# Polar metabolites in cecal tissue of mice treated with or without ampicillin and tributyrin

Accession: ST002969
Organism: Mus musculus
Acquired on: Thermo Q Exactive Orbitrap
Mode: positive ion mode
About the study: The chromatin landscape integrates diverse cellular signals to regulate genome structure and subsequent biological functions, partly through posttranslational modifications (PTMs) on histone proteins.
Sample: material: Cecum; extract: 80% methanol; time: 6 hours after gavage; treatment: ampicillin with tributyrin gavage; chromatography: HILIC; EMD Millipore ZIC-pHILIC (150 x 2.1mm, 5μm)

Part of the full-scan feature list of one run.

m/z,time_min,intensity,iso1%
343.124,15.58,1.4e5,-
187.019,15.58,1.2e5,-
129.066,15.58,1.1e5,-
97.028,15.58,1.1e5,-
335.064,15.58,1.1e5,-
145.049,15.58,9.7e4,-
292.114,15.58,9.6e4,-
103.086,15.58,9.0e4,-
238.092,15.58,8.0e4,-
70.029,15.58,7.4e4,-
218.125,15.58,6.5e4,-
234.097,15.58,6.0e4,-
87.063,15.58,5.4e4,-
150.058,15.58,5.4e4,-
131.081,15.58,5.1e4,-
510.175,15.59,1.5e5,24
476.161,15.59,1.2e5,21
480.183,15.59,1.1e5,19
487.166,15.59,1.1e5,19
676.161,15.59,7.9e4,42
550.234,15.59,7.5e4,-
660.183,15.59,5.6e4,40
594.170,15.59,5.4e4,-
547.203,15.59,5.2e4,-
139.055,15.61,5.3e5,-
74.024,15.61,3.8e5,-
285.119,15.61,1.5e5,-
261.156,15.61,1.5e5,-
135.042,15.61,6.8e4,-
158.081,15.61,6.6e4,-
175.071,15.61,6.6e4,-
235.092,15.61,6.3e4,-
233.077,15.61,5.2e4,-
608.240,15.62,1.7e5,26
456.201,15.62,1.2e5,18
643.224,15.62,8.8e4,22
682.178,15.62,5.6e4,-
776.204,15.62,5.2e4,41
384.115,15.64,3.0e5,16
92.046,15.64,8.9e4,-
